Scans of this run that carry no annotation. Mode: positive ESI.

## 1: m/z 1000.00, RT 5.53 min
[70.0653] 1000; [72.0444] 65; [86.0964] 355; [98.0600] 154; [98.9840] 67; [113.9635] 69; [114.0913] 142; [138.1275] 84; [183.1489] 69; [211.1439] 300

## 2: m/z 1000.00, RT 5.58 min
[70.0653] 1000; [72.0445] 77; [86.0965] 552; [98.0601] 315; [98.9842] 65; [114.0914] 151; [138.1277] 106; [183.0917] 156; [183.1491] 76; [211.1441] 321

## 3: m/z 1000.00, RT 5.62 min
[70.0653] 1000; [72.0445] 90; [86.0964] 721; [98.0601] 419; [114.0913] 156; [138.1277] 120; [154.0735] 39; [183.0916] 107; [183.1491] 77; [211.1441] 354

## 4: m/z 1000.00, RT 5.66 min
[70.0653] 1000; [72.0445] 95; [86.0965] 739; [98.0601] 428; [114.0914] 176; [138.1277] 128; [154.0736] 46; [183.0916] 40; [183.1491] 80; [211.1441] 343

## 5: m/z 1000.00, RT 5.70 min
[70.0653] 1000; [71.0686] 35; [72.0445] 96; [86.0964] 754; [98.0601] 455; [114.0913] 172; [138.1277] 129; [154.0735] 38; [183.1491] 77; [211.1441] 353

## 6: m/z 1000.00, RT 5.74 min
[70.0653] 1000; [71.0686] 33; [72.0445] 90; [86.0965] 786; [98.0601] 456; [114.0914] 164; [138.1277] 118; [154.0735] 37; [183.1491] 74; [211.1442] 347

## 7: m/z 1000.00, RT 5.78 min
[70.0654] 1000; [72.0446] 82; [86.0965] 733; [98.0602] 441; [98.9842] 36; [114.0915] 153; [138.1278] 107; [154.0737] 42; [183.1493] 70; [211.1443] 316

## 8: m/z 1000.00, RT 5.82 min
[70.0654] 1000; [72.0445] 96; [86.0965] 709; [98.0602] 438; [98.9842] 69; [113.9637] 65; [114.0914] 162; [138.1277] 113; [183.1492] 80; [211.1442] 309

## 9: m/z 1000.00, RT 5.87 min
[70.0653] 1000; [72.0445] 78; [86.0964] 582; [98.0601] 364; [113.9636] 80; [114.0913] 123; [120.0807] 78; [138.1276] 82; [154.0735] 91; [211.1440] 216

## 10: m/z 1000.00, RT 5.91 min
[70.0653] 1000; [86.0965] 377; [92.0495] 93; [98.0601] 224; [113.9637] 74; [114.0913] 76; [120.0808] 277; [154.0737] 204; [211.1441] 161; [245.1284] 136

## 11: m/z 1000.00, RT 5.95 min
[70.0654] 1000; [86.0965] 377; [92.0495] 67; [98.0602] 244; [98.9842] 60; [114.0914] 76; [120.0809] 271; [154.0738] 207; [211.1441] 135; [245.1285] 111

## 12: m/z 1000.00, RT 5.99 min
[70.0653] 1000; [86.0964] 356; [98.0601] 233; [98.9841] 73; [113.9636] 68; [120.0808] 291; [130.1225] 73; [154.0736] 213; [211.1440] 154; [245.1282] 121

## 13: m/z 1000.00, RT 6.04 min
[70.0653] 1000; [86.0964] 405; [91.0542] 82; [98.0601] 242; [98.9841] 95; [113.9637] 105; [114.0913] 90; [120.0807] 232; [154.0736] 174; [211.1440] 175

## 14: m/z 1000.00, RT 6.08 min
[70.0653] 1000; [86.0964] 520; [91.0542] 100; [98.0601] 311; [98.9841] 116; [113.9636] 144; [114.0913] 117; [120.0807] 124; [154.0735] 107; [211.1440] 204

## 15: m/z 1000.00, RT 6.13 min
[70.0656] 1000; [86.0967] 597; [91.0545] 112; [98.0604] 343; [98.9845] 154; [113.9641] 179; [114.0917] 124; [121.0651] 148; [130.0655] 180; [211.1447] 265

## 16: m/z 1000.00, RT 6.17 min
[70.0656] 1000; [72.9375] 126; [86.0967] 583; [87.0043] 125; [98.0604] 298; [98.9845] 193; [113.9641] 251; [121.0652] 304; [130.0656] 664; [211.1447] 250

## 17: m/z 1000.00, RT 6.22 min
[70.0653] 1000; [86.0964] 563; [87.0040] 115; [98.0600] 309; [98.9841] 168; [113.9636] 244; [114.0912] 111; [121.0647] 305; [130.0650] 821; [211.1438] 231

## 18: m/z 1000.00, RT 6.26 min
[70.0653] 1000; [86.0965] 469; [98.0601] 338; [98.9842] 170; [113.9637] 226; [120.0808] 292; [121.0648] 245; [130.0651] 965; [154.0736] 139; [211.1440] 180

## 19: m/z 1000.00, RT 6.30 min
[70.0653] 1000; [86.0965] 385; [98.0601] 350; [98.9842] 119; [113.9637] 123; [120.0808] 509; [121.0648] 127; [130.0652] 592; [154.0737] 185; [211.1441] 141

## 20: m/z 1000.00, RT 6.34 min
[70.0653] 1000; [72.0445] 72; [86.0964] 567; [98.0601] 341; [114.0914] 134; [120.0808] 174; [138.1278] 104; [154.0736] 100; [183.1492] 66; [211.1441] 264

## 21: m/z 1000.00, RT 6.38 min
[70.0653] 1000; [86.0964] 360; [98.0600] 366; [98.9841] 95; [113.9636] 94; [120.0807] 601; [130.0650] 169; [154.0735] 225; [211.1438] 139; [245.1280] 89

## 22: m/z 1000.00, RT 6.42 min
[70.0653] 1000; [86.0965] 407; [98.0601] 366; [98.9842] 120; [113.9637] 139; [114.0913] 83; [120.0808] 580; [130.0651] 140; [154.0736] 182; [211.1441] 139

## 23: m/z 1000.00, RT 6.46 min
[70.0653] 1000; [72.0809] 156; [86.0965] 488; [98.0601] 313; [98.9841] 114; [113.9636] 165; [120.0807] 426; [130.0650] 107; [154.0735] 136; [211.1440] 149

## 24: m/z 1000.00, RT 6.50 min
[70.0653] 1000; [72.0809] 209; [86.0964] 529; [98.0601] 358; [98.9841] 170; [113.9636] 191; [114.0912] 129; [120.0807] 417; [154.0735] 170; [211.1439] 182

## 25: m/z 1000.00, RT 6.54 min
[70.0653] 1000; [72.0809] 157; [86.0965] 440; [87.0041] 96; [98.0601] 352; [98.9842] 155; [113.9637] 194; [120.0808] 511; [154.0736] 196; [211.1440] 140

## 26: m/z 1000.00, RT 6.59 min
[70.0653] 1000; [86.0965] 323; [87.0041] 89; [98.0602] 339; [98.9842] 121; [113.9637] 129; [120.0808] 677; [130.0650] 111; [154.0737] 225; [211.1439] 107

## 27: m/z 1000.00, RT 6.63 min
[55.0546] 103; [57.0703] 331; [70.0654] 1000; [86.0965] 289; [98.0602] 370; [98.9842] 107; [120.0808] 801; [130.0651] 145; [154.0737] 258; [245.1283] 103

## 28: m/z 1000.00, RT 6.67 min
[53.0027] 171; [55.0547] 282; [57.0703] 1000; [70.0654] 467; [86.0965] 102; [89.0598] 166; [98.0602] 175; [120.0809] 406; [154.0737] 118; [245.1284] 72

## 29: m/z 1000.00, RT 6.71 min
[53.0026] 172; [55.0546] 282; [57.0703] 1000; [70.0653] 173; [86.0964] 43; [89.0598] 279; [98.0601] 56; [101.0961] 69; [107.0703] 120; [120.0808] 130

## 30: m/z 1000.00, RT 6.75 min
[53.0026] 144; [55.0546] 304; [57.0703] 1000; [70.0653] 131; [89.0598] 331; [98.0601] 41; [101.0961] 112; [107.0703] 148; [120.0808] 63; [163.1327] 36

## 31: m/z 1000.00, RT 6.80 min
[53.0027] 153; [55.0547] 281; [57.0703] 1000; [58.0736] 36; [70.0654] 114; [89.0598] 313; [98.0601] 36; [101.0962] 97; [107.0704] 149; [120.0808] 46

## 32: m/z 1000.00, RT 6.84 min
[53.0026] 147; [55.0547] 295; [57.0703] 1000; [70.0653] 162; [86.0965] 55; [89.0598] 240; [98.0601] 50; [101.0962] 79; [107.0703] 97; [120.0808] 89

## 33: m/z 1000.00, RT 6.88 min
[53.0026] 160; [55.0547] 269; [57.0703] 1000; [70.0654] 329; [86.0965] 115; [89.0598] 165; [98.0601] 104; [120.0808] 160; [154.0737] 55; [211.1440] 52

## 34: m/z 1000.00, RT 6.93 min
[53.0026] 196; [55.0546] 291; [57.0703] 1000; [70.0654] 590; [86.0965] 220; [89.0597] 134; [98.0601] 175; [98.9842] 111; [120.0808] 217; [154.0737] 103

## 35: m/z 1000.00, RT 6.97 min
[53.0026] 209; [55.0546] 295; [57.0702] 1000; [70.0653] 556; [86.0964] 281; [89.0597] 129; [98.0600] 195; [98.9842] 116; [113.9636] 135; [120.0807] 178

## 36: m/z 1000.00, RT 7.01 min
[53.0026] 214; [55.0546] 304; [57.0702] 1000; [70.0653] 759; [86.0964] 348; [98.0601] 247; [98.9842] 200; [113.9637] 234; [120.0807] 192; [130.0650] 163

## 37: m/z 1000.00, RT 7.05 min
[53.0026] 207; [55.0546] 308; [57.0702] 1000; [70.0653] 685; [86.0964] 309; [98.0600] 204; [98.9841] 191; [113.9636] 172; [120.0807] 146; [130.0650] 161

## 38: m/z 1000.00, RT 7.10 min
[53.0026] 171; [55.0546] 287; [57.0703] 1000; [70.0653] 374; [86.0965] 185; [89.0597] 108; [98.0601] 121; [98.9842] 103; [130.0651] 116; [211.1441] 87

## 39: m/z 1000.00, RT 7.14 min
[53.0026] 167; [55.0546] 282; [57.0703] 1000; [70.0653] 312; [86.0964] 128; [89.0597] 127; [98.0600] 87; [98.9841] 73; [120.0807] 80; [130.0650] 127

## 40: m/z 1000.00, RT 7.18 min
[53.0026] 173; [55.0546] 271; [57.0702] 1000; [70.0653] 196; [72.9372] 51; [86.0964] 82; [89.0597] 177; [98.0600] 55; [98.9841] 56; [130.0650] 141

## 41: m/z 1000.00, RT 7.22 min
[53.0027] 159; [55.0547] 289; [57.0703] 1000; [70.0654] 150; [86.0965] 67; [89.0598] 198; [98.9843] 41; [101.0962] 36; [107.0704] 65; [130.0652] 105

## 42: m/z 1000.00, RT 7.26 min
[53.0026] 181; [55.0547] 281; [57.0703] 1000; [58.0736] 33; [70.0653] 106; [89.0598] 192; [98.9842] 35; [101.0961] 39; [107.0703] 60; [130.0651] 130

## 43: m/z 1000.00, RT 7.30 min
[53.0026] 154; [55.0546] 273; [57.0703] 1000; [70.0653] 80; [86.0964] 39; [89.0597] 236; [101.0961] 71; [107.0703] 92; [130.0651] 107; [163.1327] 26

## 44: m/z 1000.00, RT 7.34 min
[53.0027] 168; [55.0547] 309; [57.0703] 1000; [58.0737] 35; [70.0654] 55; [89.0599] 335; [101.0963] 98; [107.0704] 138; [130.0652] 88; [163.1329] 35

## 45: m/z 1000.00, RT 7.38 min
[53.0026] 168; [55.0547] 295; [57.0703] 1000; [58.0736] 30; [70.0653] 60; [89.0598] 263; [101.0962] 76; [107.0703] 115; [130.0651] 72; [163.1328] 30

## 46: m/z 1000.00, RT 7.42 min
[53.0027] 160; [55.0547] 295; [57.0703] 1000; [58.0736] 38; [70.0654] 67; [89.0599] 279; [101.0963] 88; [107.0704] 122; [130.0652] 39; [163.1330] 33

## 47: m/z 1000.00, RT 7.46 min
[53.0027] 152; [55.0547] 292; [57.0704] 1000; [58.0737] 31; [70.0654] 65; [86.0965] 26; [89.0599] 242; [101.0963] 68; [107.0705] 97; [130.0653] 25

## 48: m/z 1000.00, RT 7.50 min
[53.0027] 169; [55.0547] 281; [57.0703] 1000; [70.0654] 77; [86.0965] 36; [89.0599] 246; [101.0962] 64; [107.0704] 101; [305.0810] 38; [323.0914] 38

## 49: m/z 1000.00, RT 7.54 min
[53.0026] 181; [55.0546] 293; [57.0703] 1000; [70.0653] 107; [86.0964] 40; [89.0598] 231; [101.0961] 48; [107.0703] 69; [305.0807] 75; [323.0913] 87

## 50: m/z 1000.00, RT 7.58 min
[53.0027] 159; [55.0547] 271; [57.0703] 1000; [70.0654] 141; [86.0965] 57; [89.0598] 174; [98.0601] 41; [107.0704] 48; [305.0810] 137; [323.0916] 136

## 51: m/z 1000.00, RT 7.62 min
[53.0026] 157; [55.0546] 260; [57.0703] 1000; [70.0653] 136; [86.0964] 61; [89.0598] 168; [98.9842] 48; [107.0703] 44; [305.0807] 217; [323.0912] 217

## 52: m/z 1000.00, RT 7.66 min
[53.0026] 157; [55.0546] 262; [57.0703] 1000; [70.0653] 163; [86.0965] 62; [89.0597] 159; [98.9842] 54; [305.0808] 268; [306.0839] 48; [323.0914] 292

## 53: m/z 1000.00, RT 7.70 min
[53.0026] 149; [55.0546] 263; [57.0703] 1000; [70.0653] 157; [86.0965] 63; [89.0597] 163; [305.0808] 402; [306.0838] 64; [323.0914] 383; [324.0946] 85

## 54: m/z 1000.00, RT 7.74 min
[53.0026] 165; [55.0546] 284; [57.0703] 1000; [70.0653] 143; [86.0965] 65; [89.0597] 167; [305.0808] 377; [306.0841] 67; [323.0913] 381; [324.0945] 68

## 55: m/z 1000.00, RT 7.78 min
[53.0026] 165; [55.0546] 270; [57.0703] 1000; [70.0653] 204; [86.0964] 83; [89.0597] 140; [105.0699] 65; [305.0807] 366; [306.0841] 71; [323.0914] 371

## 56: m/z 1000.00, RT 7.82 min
[53.0026] 176; [55.0546] 250; [57.0703] 1000; [70.0653] 235; [86.0965] 94; [89.0598] 138; [98.9842] 85; [105.0699] 92; [305.0808] 252; [323.0913] 231

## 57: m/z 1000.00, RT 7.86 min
[53.0026] 177; [55.0546] 269; [57.0703] 1000; [70.0653] 271; [86.0965] 137; [87.0041] 106; [89.0597] 113; [105.0699] 135; [305.0807] 143; [323.0914] 146

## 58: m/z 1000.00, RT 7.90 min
[53.0026] 196; [55.0546] 259; [57.0702] 1000; [70.0653] 361; [86.0964] 148; [87.0040] 103; [89.0596] 138; [98.9841] 134; [105.0698] 259; [113.9636] 173

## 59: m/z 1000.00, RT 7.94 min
[53.0026] 207; [55.0546] 289; [57.0703] 1000; [70.0653] 387; [86.0964] 164; [89.0597] 113; [98.9842] 140; [105.0699] 381; [113.9637] 168; [130.0650] 115

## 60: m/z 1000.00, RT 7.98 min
[53.0026] 187; [55.0546] 298; [57.0702] 1000; [70.0653] 491; [86.0964] 220; [98.0600] 133; [98.9841] 147; [105.0699] 558; [113.9636] 192; [130.0650] 167

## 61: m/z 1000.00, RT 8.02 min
[53.0026] 188; [55.0546] 281; [57.0703] 1000; [70.0653] 288; [86.0964] 120; [87.0041] 88; [89.0597] 150; [105.0700] 500; [113.9637] 117; [130.0650] 113

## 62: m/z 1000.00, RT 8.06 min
[53.0026] 216; [55.0546] 308; [57.0703] 1000; [70.0654] 411; [86.0965] 198; [98.9842] 156; [105.0700] 673; [113.9637] 189; [130.0652] 224; [339.0864] 155

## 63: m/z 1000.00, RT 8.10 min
[55.0550] 305; [57.0707] 1000; [70.0659] 571; [86.0971] 297; [87.0047] 260; [98.9849] 239; [105.0707] 903; [113.9645] 331; [130.0661] 395; [339.0889] 235

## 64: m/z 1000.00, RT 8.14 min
[55.0550] 309; [57.0707] 1000; [70.0658] 538; [86.0971] 264; [98.9849] 231; [105.0707] 598; [113.9646] 356; [130.0661] 555; [148.0767] 336; [339.0888] 272

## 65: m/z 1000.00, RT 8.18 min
[55.0550] 298; [57.0707] 1000; [70.0659] 557; [86.0971] 313; [87.0047] 233; [98.9849] 258; [105.0707] 396; [113.9645] 360; [130.0661] 726; [148.0768] 369

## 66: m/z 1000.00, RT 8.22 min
[53.0030] 202; [55.0550] 311; [57.0707] 1000; [70.0658] 431; [86.0971] 177; [98.9849] 165; [105.0707] 181; [113.9646] 219; [130.0661] 454; [148.0767] 234

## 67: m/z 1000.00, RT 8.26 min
[55.0550] 321; [57.0707] 1000; [70.0658] 725; [86.0971] 387; [87.0047] 318; [98.9849] 295; [113.9645] 425; [120.0816] 305; [130.0661] 635; [148.0767] 344

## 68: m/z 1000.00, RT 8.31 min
[53.0030] 237; [55.0550] 319; [57.0707] 1000; [70.0658] 744; [86.0971] 395; [87.0047] 251; [98.9849] 296; [113.9645] 450; [120.0816] 299; [130.0660] 373

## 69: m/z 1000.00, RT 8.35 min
[53.0030] 246; [55.0550] 318; [57.0707] 1000; [70.0658] 709; [86.0971] 350; [87.0047] 301; [98.9849] 312; [113.9645] 474; [120.0816] 288; [130.0660] 268

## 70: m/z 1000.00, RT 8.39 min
[55.0550] 318; [57.0707] 1000; [70.0658] 744; [72.9378] 243; [86.0971] 396; [87.0047] 362; [89.0603] 246; [98.9849] 325; [113.9645] 534; [120.0816] 265

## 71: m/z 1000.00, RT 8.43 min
[53.0030] 179; [55.0550] 305; [57.0707] 1000; [70.0658] 584; [72.9378] 174; [86.0971] 258; [87.0047] 224; [89.0604] 242; [98.9849] 226; [113.9645] 326

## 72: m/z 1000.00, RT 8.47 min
[53.0030] 237; [55.0550] 315; [57.0707] 1000; [70.0658] 852; [85.0290] 254; [86.0971] 378; [87.0047] 280; [89.0603] 224; [98.9849] 282; [113.9645] 355

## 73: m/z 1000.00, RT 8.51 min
[53.0026] 224; [55.0546] 323; [57.0702] 1000; [70.0653] 604; [85.0284] 397; [86.0964] 316; [87.0040] 262; [98.9841] 275; [113.9636] 331; [321.0755] 213

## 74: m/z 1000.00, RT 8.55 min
[55.0546] 235; [57.0703] 776; [70.0653] 1000; [85.0285] 478; [86.0965] 409; [98.0601] 263; [98.9842] 244; [113.9637] 331; [120.0808] 294; [321.0758] 225

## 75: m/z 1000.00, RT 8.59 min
[55.0546] 334; [57.0702] 1000; [70.0653] 837; [71.0493] 311; [85.0284] 729; [86.0964] 360; [98.9841] 356; [113.9636] 396; [129.0545] 313; [321.0754] 466

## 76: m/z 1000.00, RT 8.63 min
[57.0702] 1000; [70.0653] 793; [71.0493] 352; [85.0285] 819; [86.0964] 386; [87.0041] 306; [98.9842] 396; [113.9637] 366; [129.0545] 343; [321.0757] 527

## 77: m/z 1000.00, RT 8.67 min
[55.0546] 395; [57.0703] 1000; [70.0653] 921; [71.0493] 430; [85.0285] 770; [86.0965] 459; [98.9842] 415; [113.9637] 459; [129.0545] 481; [321.0757] 646

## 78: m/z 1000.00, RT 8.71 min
[57.0703] 1000; [70.0653] 834; [71.0493] 308; [85.0285] 598; [86.0965] 380; [87.0041] 401; [98.9842] 408; [113.9637] 497; [129.0546] 329; [321.0760] 443

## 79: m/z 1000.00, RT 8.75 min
[55.0546] 347; [57.0703] 1000; [70.0653] 852; [85.0285] 443; [86.0965] 427; [87.0041] 416; [98.9842] 401; [113.9637] 633; [144.0807] 294; [321.0758] 315

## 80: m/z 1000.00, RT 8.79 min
[53.0026] 288; [55.0546] 337; [57.0702] 1000; [70.0653] 778; [72.9372] 248; [86.0965] 357; [87.0041] 360; [98.9842] 411; [113.9637] 573; [144.0807] 292

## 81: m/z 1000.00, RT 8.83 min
[55.0549] 186; [57.0706] 542; [70.0657] 1000; [72.9377] 201; [86.0970] 466; [87.0046] 304; [98.0606] 281; [98.9848] 283; [113.9644] 437; [120.0814] 241

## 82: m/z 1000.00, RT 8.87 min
[53.0026] 280; [55.0546] 359; [57.0702] 1000; [70.0653] 984; [72.9372] 327; [86.0964] 469; [87.0040] 421; [98.0600] 265; [98.9841] 449; [113.9636] 695

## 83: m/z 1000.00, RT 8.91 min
[53.0026] 256; [55.0546] 276; [57.0703] 759; [70.0653] 1000; [72.9372] 306; [86.0965] 545; [87.0041] 451; [98.0601] 263; [98.9842] 400; [113.9637] 715

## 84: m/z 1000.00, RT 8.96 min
[55.0546] 268; [57.0702] 649; [70.0653] 1000; [72.9372] 251; [86.0964] 667; [87.0040] 383; [98.0600] 296; [98.9841] 383; [113.9637] 597; [120.0807] 222

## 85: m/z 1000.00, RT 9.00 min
[53.0026] 288; [55.0546] 347; [57.0702] 1000; [70.0653] 982; [72.9372] 329; [86.0964] 834; [87.0040] 363; [98.0600] 291; [98.9841] 476; [113.9637] 703

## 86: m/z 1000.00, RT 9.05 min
[53.0026] 191; [55.0546] 231; [57.0703] 649; [70.0653] 803; [72.9372] 235; [77.9988] 190; [86.0965] 1000; [87.0041] 378; [98.9842] 361; [113.9637] 547

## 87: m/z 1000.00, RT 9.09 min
[53.0026] 165; [55.0546] 200; [57.0702] 597; [70.0653] 629; [72.9372] 188; [86.0964] 1000; [87.0040] 247; [98.0600] 178; [98.9841] 278; [113.9637] 436

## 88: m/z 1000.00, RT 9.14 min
[55.0546] 134; [57.0703] 400; [70.0653] 479; [72.9372] 155; [86.0965] 1000; [87.0041] 236; [98.9842] 246; [113.9637] 354; [114.0914] 142; [154.1590] 143

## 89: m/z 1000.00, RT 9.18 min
[57.0702] 423; [70.0653] 448; [72.9372] 211; [77.9987] 190; [84.0807] 146; [86.0964] 1000; [87.0040] 341; [98.9841] 218; [113.9636] 511; [154.1588] 149

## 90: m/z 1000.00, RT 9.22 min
[53.0026] 202; [55.0546] 236; [57.0703] 736; [70.0653] 723; [72.9372] 250; [84.0808] 185; [86.0965] 1000; [87.0041] 313; [98.9842] 334; [113.9637] 547

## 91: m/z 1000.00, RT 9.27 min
[55.0546] 294; [57.0702] 979; [70.0653] 928; [72.9372] 325; [85.0284] 329; [86.0965] 1000; [87.0040] 504; [98.9841] 408; [113.9637] 768; [291.1012] 477

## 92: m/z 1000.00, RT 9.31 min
[57.0702] 622; [70.0653] 561; [72.9372] 220; [85.0284] 634; [86.0964] 516; [87.0040] 411; [98.9841] 339; [113.9637] 589; [291.1013] 1000; [301.0856] 442

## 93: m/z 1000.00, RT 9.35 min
[57.0703] 402; [70.0654] 365; [85.0285] 554; [86.0965] 309; [87.0041] 224; [98.9842] 201; [113.9637] 327; [291.1016] 1000; [301.0860] 452; [315.1015] 185

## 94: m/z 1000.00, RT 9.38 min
[57.0703] 333; [70.0654] 304; [85.0286] 586; [86.0965] 205; [98.9843] 149; [113.9638] 206; [291.1018] 1000; [292.1051] 169; [301.0862] 423; [315.1018] 215

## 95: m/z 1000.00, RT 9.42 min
[57.0703] 317; [70.0653] 324; [85.0285] 601; [86.0965] 218; [98.9842] 188; [113.9637] 220; [291.1016] 1000; [292.1049] 189; [301.0859] 492; [315.1015] 205

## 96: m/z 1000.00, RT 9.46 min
[57.0703] 517; [70.0654] 377; [85.0285] 534; [86.0965] 268; [87.0041] 200; [98.9842] 199; [113.9637] 256; [291.1015] 1000; [301.0859] 451; [315.1015] 188

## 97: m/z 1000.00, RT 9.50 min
[57.0703] 755; [70.0653] 1000; [85.0285] 628; [86.0965] 941; [87.0041] 355; [98.0601] 289; [98.9842] 323; [113.9637] 463; [291.1014] 968; [301.0857] 484

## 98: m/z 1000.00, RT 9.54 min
[53.0026] 241; [55.0546] 311; [57.0702] 1000; [70.0653] 854; [85.0284] 427; [86.0964] 542; [87.0040] 315; [98.9841] 344; [113.9636] 487; [291.1012] 479

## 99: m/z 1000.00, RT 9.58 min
[53.0026] 288; [55.0546] 323; [57.0702] 1000; [70.0653] 896; [72.9372] 265; [85.0284] 471; [86.0964] 568; [87.0040] 460; [98.9841] 421; [113.9636] 651

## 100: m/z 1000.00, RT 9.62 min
[57.0706] 810; [70.0658] 1000; [72.9377] 271; [85.0290] 567; [86.0970] 603; [87.0046] 478; [98.9848] 435; [113.9645] 652; [120.0815] 303; [305.0827] 470

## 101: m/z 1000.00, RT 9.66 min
[55.0546] 318; [57.0703] 861; [70.0654] 1000; [85.0285] 812; [86.0965] 613; [87.0041] 437; [98.9842] 475; [113.9637] 649; [305.0809] 505; [307.0965] 427

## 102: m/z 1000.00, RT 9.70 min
[57.0702] 816; [70.0653] 979; [72.9372] 295; [85.0284] 1000; [86.0964] 661; [87.0040] 564; [98.9841] 557; [113.9636] 743; [305.0806] 682; [307.0962] 797

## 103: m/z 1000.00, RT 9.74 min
[55.0546] 333; [57.0702] 903; [70.0653] 935; [85.0284] 1000; [86.0964] 607; [87.0040] 546; [98.9842] 551; [113.9637] 903; [305.0806] 705; [307.0963] 752

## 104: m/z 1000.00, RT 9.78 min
[57.0703] 881; [70.0653] 1000; [72.9372] 352; [85.0285] 803; [86.0965] 668; [87.0041] 625; [98.9842] 583; [113.9637] 878; [305.0808] 575; [307.0963] 666

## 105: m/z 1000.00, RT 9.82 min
[57.0703] 833; [70.0653] 906; [77.9988] 378; [85.0285] 527; [86.0965] 571; [87.0041] 647; [98.9842] 522; [113.9637] 1000; [130.0651] 441; [307.0963] 378

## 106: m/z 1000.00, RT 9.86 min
[57.0702] 898; [70.0653] 1000; [72.9372] 381; [77.9988] 374; [85.0284] 336; [86.0964] 685; [87.0041] 619; [98.9842] 537; [113.9637] 938; [130.0651] 625

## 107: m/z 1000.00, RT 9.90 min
[55.0546] 312; [57.0702] 875; [70.0653] 1000; [72.9372] 391; [77.9987] 308; [86.0964] 623; [87.0040] 570; [98.9841] 549; [113.9637] 951; [130.0650] 803

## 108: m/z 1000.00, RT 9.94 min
[55.0546] 271; [57.0702] 812; [70.0652] 864; [72.9372] 379; [77.9987] 323; [86.0964] 499; [87.0040] 569; [98.9841] 479; [113.9636] 897; [130.0650] 1000

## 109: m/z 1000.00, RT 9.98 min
[55.0546] 176; [57.0703] 529; [70.0654] 595; [72.9373] 245; [77.9988] 218; [86.0965] 330; [87.0041] 411; [98.9842] 323; [113.9638] 582; [130.0652] 1000

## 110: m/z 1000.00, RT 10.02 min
[55.0546] 149; [57.0703] 487; [70.0653] 473; [72.9372] 199; [77.9988] 175; [86.0964] 240; [87.0041] 314; [98.9842] 243; [113.9637] 489; [130.0652] 1000

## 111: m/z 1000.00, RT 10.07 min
[55.0546] 163; [57.0702] 483; [70.0653] 408; [72.9372] 183; [84.0808] 145; [86.0964] 217; [87.0040] 261; [98.9841] 235; [113.9637] 407; [130.0651] 1000

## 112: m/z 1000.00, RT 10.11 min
[55.0546] 223; [57.0703] 594; [70.0653] 594; [72.9372] 217; [77.9988] 204; [86.0964] 270; [87.0041] 340; [98.9842] 364; [113.9637] 545; [130.0652] 1000

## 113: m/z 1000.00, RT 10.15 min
[57.0702] 1000; [70.0653] 816; [72.9372] 324; [85.0284] 368; [86.0964] 399; [87.0040] 488; [98.9842] 507; [113.9637] 833; [130.0651] 896; [321.0756] 320

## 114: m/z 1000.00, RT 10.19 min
[55.0546] 310; [57.0702] 1000; [70.0653] 636; [85.0284] 421; [86.0964] 379; [87.0041] 484; [98.9841] 388; [113.9636] 653; [130.0650] 445; [321.0755] 429

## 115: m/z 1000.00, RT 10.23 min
[55.0546] 343; [57.0703] 1000; [70.0653] 814; [85.0285] 706; [86.0965] 456; [87.0041] 459; [98.9842] 464; [113.9637] 671; [129.0546] 381; [321.0759] 610

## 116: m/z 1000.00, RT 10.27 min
[55.0546] 356; [57.0703] 1000; [70.0653] 676; [85.0285] 571; [86.0965] 343; [87.0041] 428; [98.9842] 414; [113.9637] 678; [129.0545] 327; [321.0757] 633

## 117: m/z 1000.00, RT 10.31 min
[55.0547] 331; [57.0703] 1000; [70.0653] 761; [85.0285] 633; [86.0965] 402; [87.0041] 561; [98.9843] 521; [113.9638] 663; [129.0546] 337; [321.0760] 589

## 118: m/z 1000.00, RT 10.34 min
[55.0546] 359; [57.0702] 1000; [70.0653] 698; [72.9372] 261; [85.0284] 377; [86.0964] 372; [87.0041] 444; [98.9842] 436; [113.9637] 601; [321.0757] 286

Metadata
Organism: Actinokineospora sp. EG49
MS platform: Q Exactive
This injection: method: Q Exactive; strain: EG49
Study: Actinokineospora EG49 elicitation
MassIVE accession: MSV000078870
